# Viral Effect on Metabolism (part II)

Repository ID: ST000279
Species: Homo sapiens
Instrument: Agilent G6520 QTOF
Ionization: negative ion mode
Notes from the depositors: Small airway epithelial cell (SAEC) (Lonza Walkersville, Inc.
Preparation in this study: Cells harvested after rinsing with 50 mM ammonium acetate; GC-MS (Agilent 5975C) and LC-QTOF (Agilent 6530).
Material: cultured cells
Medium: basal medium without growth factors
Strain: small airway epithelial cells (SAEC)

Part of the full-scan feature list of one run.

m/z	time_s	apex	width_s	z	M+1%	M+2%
759.562	108	2.0e3	9	-	-	-
633.394	108	2.0e3	10	-	-	-
388.137	108	2.0e3	12	-	-	-
377.195	108	1.9e3	11	-	-	-
556.324	108	1.8e3	13	-	-	-
617.355	108	1.8e3	12	-	-	-
822.573	108	1.7e3	28	-	-	-
574.314	108	1.7e3	4	-	-	-
775.438	108	1.7e3	11	-	-	-
369.103	108	1.6e3	24	-	-	-
495.280	108	1.6e3	18	-	-	-
554.334	108	1.6e3	12	-	-	-
397.136	108	1.6e3	49	-	-	-
505.283	108	1.5e3	15	-	-	-
589.368	108	1.5e3	9	-	-	-
545.298	108	1.5e3	12	-	-	-
514.283	108	1.4e3	7	-	-	-
261.059	108	1.4e3	15	-	-	-
429.259	108	1.4e3	6	-	-	-
518.287	108	1.4e3	10	-	-	-
799.479	108	1.4e3	9	-	-	-
521.301	108	1.4e3	16	-	-	-
662.367	108	1.3e3	13	-	-	-
557.310	108	1.3e3	5	-	-	-
456.261	108	1.3e3	22	-	-	-
458.273	108	1.3e3	9	-	-	-
739.479	108	1.3e3	7	-	-	-
544.305	108	1.3e3	8	-	-	-
506.298	108	1.3e3	14	-	-	-
350.112	108	1.2e3	15	-	-	-
651.384	108	1.2e3	6	-	-	-
634.377	108	1.1e3	6	-	-	-
711.429	108	1.1e3	12	-	-	-
487.284	109	3.4e3	17	-	-	-
591.337	109	3.0e3	24	-	-	-
463.284	109	2.9e3	6	1	41	-
635.362	109	2.8e3	18	1	58	-
365.110	109	2.8e3	26	-	-	-
377.190	109	2.7e3	10	-	-	-
476.315	109	2.5e3	8	-	-	-
192.070	109	2.4e3	28	-	-	-
446.268	109	2.4e3	7	-	-	-
661.372	109	2.2e3	12	-	-	-
262.074	109	2.1e3	36	-	-	-
494.296	109	2.0e3	17	-	-	-
460.290	109	2.0e3	8	-	-	-
501.278	109	1.9e3	12	-	-	-
789.547	109	1.8e3	32	-	-	-
261.128	109	1.7e3	20	-	-	-
513.284	109	1.7e3	5	-	-	-
486.258	109	1.7e3	6	-	-	-
538.326	109	1.6e3	22	-	-	-
499.295	109	1.5e3	17	-	-	-
649.355	109	1.4e3	8	-	-	-
530.296	109	1.4e3	16	-	-	-
464.282	109	1.4e3	8	-	-	-
563.343	109	1.3e3	9	-	-	-
622.345	109	1.3e3	11	-	-	-
639.367	109	1.2e3	6	-	-	-
436.262	109	1.2e3	4	-	-	-
618.344	109	1.2e3	12	-	-	-
627.369	109	1.1e3	13	-	-	-
454.244	109	1.1e3	15	-	-	-
559.305	109	1.1e3	6	-	-	-
195.042	109	1.1e3	11	-	-	-
503.279	110	2.5e3	18	-	-	-
180.993	110	2.4e3	15	-	-	-
663.357	110	2.4e3	7	-	-	-
583.347	110	2.2e3	8	1	61	-
304.170	110	2.2e3	26	-	-	-
531.293	110	1.9e3	9	-	-	-
132.997	110	1.8e3	61	-	-	-
665.361	110	1.7e3	7	-	-	-
457.281	110	1.7e3	14	-	-	-
894.945	110	1.6e3	8	-	-	-
497.279	110	1.6e3	13	-	-	-
383.122	110	1.6e3	12	-	-	-
450.316	110	1.6e3	8	-	-	-
543.309	110	1.6e3	7	-	-	-
795.537	110	1.4e3	14	-	-	-
519.295	110	1.2e3	14	-	-	-
600.369	110	1.2e3	8	-	-	-
496.273	110	1.1e3	19	-	-	-
698.553	111	3.1e3	21	-	-	-
517.288	111	2.7e3	14	-	-	-
794.949	111	2.5e3	7	-	-	-
345.091	111	2.1e3	12	-	-	-
472.258	111	2.1e3	16	-	-	-
365.230	111	2.1e3	11	-	-	-
289.074	111	2.0e3	16	-	-	-
694.954	111	1.9e3	8	-	-	-
621.358	111	1.7e3	22	-	-	-
624.390	111	1.6e3	10	-	-	-
406.248	111	1.6e3	18	-	-	-
543.300	111	1.6e3	15	-	-	-
444.251	111	1.5e3	12	-	-	-
514.296	111	1.4e3	9	-	-	-
392.238	111	1.4e3	9	-	-	-
693.442	111	1.4e3	20	-	-	-
287.222	111	1.3e3	7	-	-	-
548.290	111	1.1e3	11	-	-	-
188.939	112	3.1e3	22	-	-	-
517.283	112	2.6e3	19	-	-	-
515.292	112	2.4e3	14	-	-	-
544.447	112	2.4e3	18	-	-	-
204.914	112	2.3e3	21	-	-	-
511.304	112	1.7e3	11	-	-	-
805.592	112	1.7e3	28	-	-	-
599.504	113	3.4e3	13	1	47	-
570.467	113	3.3e3	15	1	59	-
599.377	113	2.7e3	18	-	-	-
408.277	113	2.3e3	20	-	-	-
134.973	113	1.3e3	149	-	-	-
94.981	113	1.2e3	27	-	-	-
364.235	113	1.1e3	10	-	-	-
463.293	114	2.6e3	17	-	-	-
511.314	114	2.0e3	20	-	-	-
347.211	114	1.6e3	27	-	-	-
624.402	114	1.4e3	14	-	-	-
509.472	115	1.1e3	7	-	-	-
435.281	116	2.9e3	22	-	-	-
601.512	116	2.1e3	13	1	50	-
546.459	116	1.9e3	19	-	-	-
564.352	116	1.1e3	7	-	-	-
603.346	117	1.5e3	20	-	-	-
196.994	117	1.2e3	18	-	-	-
682.585	118	1.4e3	13	1	59	-
490.302	118	1.3e3	7	-	-	-
489.289	119	2.0e3	14	-	-	-
583.349	119	1.7e3	13	-	-	-
510.486	121	2.5e3	24	-	-	-
337.230	121	1.5e3	11	-	-	-
738.505	121	1.3e3	10	-	-	-
309.256	122	2.3e3	21	-	-	-
646.610	122	1.6e3	23	-	-	-
116.998	122	1.3e3	52	-	-	-
477.344	122	1.2e3	16	-	-	-
446.203	123	1.9e3	5	-	-	-
365.244	123	1.6e3	8	-	-	-
318.146	123	1.3e3	25	-	-	-
450.339	124	1.4e3	4	-	-	-
135.046	124	1.3e3	7	-	-	-
171.102	124	1.1e3	32	-	-	-
207.198	124	1.1e3	9	-	-	-
313.078	125	1.9e3	13	-	-	-
387.310	125	1.5e3	12	-	-	-
459.375	125	1.1e3	10	-	-	-
165.040	126	2.5e3	7	-	-	-
223.073	126	1.6e3	9	-	-	-
570.484	126	1.5e3	7	-	-	-
375.310	126	1.5e3	14	-	-	-
460.308	126	1.2e3	8	-	-	-
390.327	127	1.9e3	16	-	-	-
361.192	127	1.1e3	6	-	-	-
373.294	128	2.3e3	21	-	-	-
239.064	128	2.2e3	17	-	-	-
233.181	128	1.3e3	7	-	-	-
568.493	128	1.3e3	17	-	-	-
223.026	129	2.2e3	17	-	-	-
265.253	129	2.1e3	15	-	-	-
415.312	129	1.9e3	17	-	-	-
133.065	129	1.5e3	14	-	-	-
267.091	129	1.5e3	14	-	-	-
313.272	129	1.4e3	17	-	-	-
261.124	129	1.4e3	18	-	-	-
221.163	129	1.3e3	4	-	-	-
407.054	129	1.3e3	17	-	-	-
450.346	129	1.2e3	9	-	-	-
396.346	129	1.1e3	15	-	-	-
342.306	130	1.7e3	15	-	-	-
299.118	130	1.5e3	15	-	-	-
316.292	131	2.4e3	15	-	-	-
148.041	131	2.1e3	14	-	-	-
401.324	131	2.1e3	20	1	37	-
423.110	131	2.1e3	20	-	-	-
242.177	131	1.9e3	21	-	-	-
359.168	131	1.5e3	19	-	-	-
399.311	131	1.3e3	15	-	-	-
473.218	132	3.4e3	15	-	-	-
329.156	132	1.8e3	14	-	-	-
388.815	132	1.8e3	25	-	-	-
594.508	132	1.4e3	17	1	53	-
319.151	132	1.1e3	13	-	-	-
179.058	132	1.1e3	11	-	-	-
401.053	133	2.3e3	13	-	-	-
225.084	133	1.6e3	9	-	-	-
727.188	133	1.5e3	12	-	-	-
474.231	133	1.4e3	8	-	-	-
135.046	133	1.3e3	12	-	-	-
166.050	134	2.0e3	16	-	-	-
211.068	134	1.4e3	8	-	-	-
539.138	134	1.2e3	9	-	-	-
399.067	135	3.3e3	13	-	-	-
212.075	135	1.8e3	11	-	-	-
386.817	135	1.6e3	40	-	-	-
354.853	135	1.5e3	36	-	-	-
352.856	135	1.5e3	68	-	-	-
326.111	135	1.3e3	12	-	-	-
319.145	136	1.2e3	11	-	-	-
365.263	137	1.8e3	35	-	-	-
404.104	137	1.7e3	7	-	-	-
302.067	137	1.5e3	8	-	-	-
347.011	137	1.1e3	64	-	-	-
202.054	138	3.2e3	7	-	-	-
762.556	138	2.3e3	8	-	-	-
196.996	138	2.2e3	4	-	-	-
220.064	138	2.1e3	5	-	-	-
183.007	138	2.0e3	21	-	-	-
768.522	138	1.7e3	4	-	-	-
274.052	138	1.4e3	5	-	-	-
880.575	138	1.3e3	9	-	-	-
934.617	138	1.3e3	5	-	-	-
173.957	139	3.4e3	6	-	-	-
579.206	139	3.2e3	5	-	-	-
174.956	139	2.9e3	7	-	-	-
168.965	139	2.7e3	5	-	-	-
337.234	139	2.7e3	51	-	-	-
351.092	139	2.6e3	7	-	-	-
232.923	139	2.3e3	6	-	-	-
291.100	139	2.1e3	9	-	-	-
271.030	139	2.1e3	7	-	-	-
365.109	139	2.0e3	7	-	-	-
156.948	139	1.8e3	6	-	-	-
262.073	139	1.8e3	9	-	-	-
312.987	139	1.6e3	4	-	-	-
275.103	139	1.5e3	5	-	-	-
207.013	140	3.4e3	7	-	-	-
137.027	140	3.3e3	8	-	-	-
155.947	140	3.1e3	7	-	-	-
867.001	140	3.0e3	9	-	-	-
261.058	140	2.9e3	4	-	-	-
123.012	140	2.2e3	21	-	-	-
321.211	140	1.8e3	5	-	-	-
727.992	140	1.7e3	8	-	-	-
1177.239	140	1.7e3	70	-	-	-
286.046	140	1.7e3	7	-	-	-
1031.978	140	1.5e3	8	1	77	-
367.356	140	1.5e3	13	-	-	-
896.020	140	1.4e3	7	-	-	-
783.001	140	1.4e3	6	-	-	-
706.994	140	1.4e3	22	-	-	-
691.974	140	1.3e3	15	-	-	-
1010.026	140	1.3e3	11	-	-	-
882.996	141	3.5e3	8	1	30	-
269.246	141	3.1e3	12	-	-	-
715.972	141	3.1e3	7	-	-	-
115.075	141	2.6e3	19	-	-	-
339.200	141	2.4e3	7	-	-	-
297.152	141	2.2e3	11	-	-	-
279.233	141	1.6e3	20	-	-	-
758.560	141	1.5e3	13	-	-	-
307.002	141	1.4e3	9	-	-	-
267.232	141	1.4e3	11	-	-	-
1015.987	141	1.3e3	9	1	59	-
128.035	141	1.2e3	7	-	-	-
112.985	141	1.2e3	38	-	-	-
185.154	141	1.1e3	16	-	-	-
738.514	142	3.5e3	15	-	-	-
671.466	142	3.4e3	4	-	-	-
832.602	142	3.2e3	5	-	-	-
756.551	142	2.7e3	5	1	50	-
758.568	142	2.6e3	11	-	-	-
739.534	142	2.6e3	9	-	-	-
697.482	142	2.5e3	9	-	-	-
730.533	142	2.3e3	4	-	-	-
673.480	142	2.2e3	7	-	-	-
831.595	142	2.0e3	5	-	-	-
826.532	142	1.9e3	8	1	53	-
645.451	142	1.9e3	9	-	-	-
129.091	142	1.8e3	20	-	-	-
797.546	142	1.8e3	8	1	62	-
866.005	142	1.5e3	12	-	-	-
657.484	142	1.5e3	8	-	-	-
852.544	142	1.5e3	10	-	-	-
138.020	142	1.3e3	55	-	-	-
840.566	142	1.3e3	8	-	-	-
994.034	142	1.2e3	8	-	-	-
700.537	143	3.4e3	5	1	56	-
842.584	143	3.1e3	4	1	55	-
802.584	143	2.9e3	6	-	-	-
814.557	143	2.6e3	10	1	38	-
642.486	143	1.9e3	6	-	-	-
687.535	143	1.8e3	8	-	-	-
774.548	143	1.6e3	10	1	62	-
828.582	143	1.5e3	9	-	-	-
685.518	143	1.5e3	8	-	-	-
645.457	143	1.5e3	7	-	-	-
770.559	143	1.3e3	7	-	-	-
614.450	143	1.3e3	6	-	-	-
644.494	143	1.2e3	10	-	-	-
588.436	143	1.2e3	4	-	-	-
800.542	143	1.1e3	9	-	-	-
733.546	144	3.1e3	4	-	-	-
554.340	144	2.7e3	4	-	-	-
582.358	144	2.4e3	4	-	-	-
580.360	144	2.4e3	4	-	-	-
556.324	144	2.2e3	4	-	-	-
542.345	144	1.9e3	4	-	-	-
264.159	144	1.9e3	5	-	-	-
267.091	144	1.9e3	32	-	-	-
814.549	144	1.3e3	8	1	75	-
584.355	144	1.1e3	4	-	-	-
767.540	145	2.0e3	9	-	-	-
581.367	145	2.0e3	10	-	-	-
151.044	145	1.2e3	5	-	-	-
423.104	146	1.6e3	9	-	-	-
447.271	146	1.2e3	17	-	-	-
296.082	147	2.7e3	8	-	-	-
894.944	147	2.6e3	20	-	-	-
98.952	147	1.4e3	27	-	-	-
407.278	147	1.4e3	30	-	-	-
768.552	148	3.1e3	6	1	53	-
1084.652	148	1.9e3	11	-	-	-
746.525	148	1.6e3	12	-	-	-
271.026	148	1.5e3	8	-	-	-
720.495	149	1.7e3	8	1	54	-
746.516	149	1.6e3	7	-	-	-
1066.643	149	1.3e3	10	1	71	-
1068.659	150	1.4e3	10	1	50	-
739.512	150	1.1e3	10	-	-	-
744.952	151	3.0e3	28	-	-	-
1085.657	151	1.2e3	11	-	-	-
1014.613	152	2.8e3	9	1	55	41
1040.628	152	2.4e3	9	1	51	-
670.481	152	1.8e3	10	1	63	-
798.503	152	1.1e3	12	1	43	62
1042.644	153	3.4e3	11	1	55	25
1056.624	153	2.4e3	10	1	64	77
138.941	153	1.4e3	28	-	-	-
269.044	153	1.4e3	25	-	-	-
1028.595	153	1.1e3	8	-	-	-
409.274	153	1.1e3	15	-	-	-
694.955	154	3.1e3	23	-	-	-
644.464	154	1.9e3	9	1	45	-
1030.609	154	1.4e3	9	1	55	-
646.477	154	1.3e3	8	1	46	-
644.958	155	3.0e3	24	-	-	-
660.460	155	2.6e3	8	1	47	-
844.946	156	3.1e3	17	-	-	-
764.546	156	1.2e3	7	-	-	-
248.059	156	1.2e3	8	-	-	-
165.024	156	1.1e3	13	-	-	-
480.969	157	2.3e3	30	-	-	-
263.047	157	1.8e3	10	-	-	-
266.145	157	1.6e3	6	-	-	-
530.965	157	1.5e3	29	-	-	-
304.062	158	3.1e3	27	-	-	-
263.042	158	1.8e3	20	-	-	-
289.074	158	1.6e3	46	-	-	-
790.551	158	1.3e3	21	-	-	-
307.015	158	1.2e3	29	-	-	-
430.973	159	2.5e3	42	-	-	-
261.057	159	1.9e3	34	-	-	-
423.104	160	3.3e3	8	-	-	-
111.020	160	3.2e3	19	-	-	-
288.072	160	2.4e3	24	-	-	-
271.028	160	1.6e3	24	-	-	-
325.024	160	1.6e3	20	-	-	-
274.054	160	1.6e3	38	-	-	-
257.052	160	1.2e3	9	-	-	-
192.070	160	1.1e3	47	-	-	-
61.989	161	2.1e3	24	-	-	-
353.047	161	1.7e3	5	-	-	-
380.975	162	2.9e3	42	-	-	-
339.033	162	1.8e3	20	-	-	-
237.089	162	1.1e3	12	-	-	-
407.057	163	1.5e3	32	-	-	-
135.971	163	1.3e3	44	-	-	-
558.320	163	1.1e3	7	-	-	-
180.991	165	2.9e3	45	-	-	-
530.292	165	2.2e3	7	-	-	-
257.046	165	1.5e3	13	-	-	-
580.964	166	1.6e3	29	-	-	-
659.510	166	1.5e3	8	-	-	-
461.049	166	1.1e3	16	-	-	-
489.275	167	2.8e3	12	1	34	-
821.534	167	2.7e3	9	1	58	-
819.525	167	2.1e3	5	-	-	-
743.172	167	1.4e3	6	-	-	-
263.046	167	1.3e3	5	-	-	-
562.384	167	1.2e3	10	-	-	-
594.962	168	3.2e3	26	-	-	-
823.546	168	3.0e3	8	1	61	-
825.561	168	2.3e3	8	1	53	40
255.026	168	1.2e3	13	-	-	-
394.975	169	2.3e3	42	-	-	-
287.098	169	1.6e3	41	-	-	-
275.105	169	1.6e3	35	-	-	-
291.100	169	1.3e3	20	-	-	-
125.011	169	1.1e3	30	-	-	-
793.502	170	2.5e3	9	1	46	-
185.150	170	1.2e3	12	-	-	-
544.965	171	2.9e3	31	-	-	-
1115.648	171	2.9e3	14	1	59	-
767.486	171	2.6e3	9	1	49	-
327.112	171	2.2e3	28	-	-	-
596.331	171	1.2e3	7	-	-	-
269.248	171	1.2e3	9	-	-	-
281.033	172	2.2e3	12	-	-	-
759.516	172	1.7e3	8	1	54	-
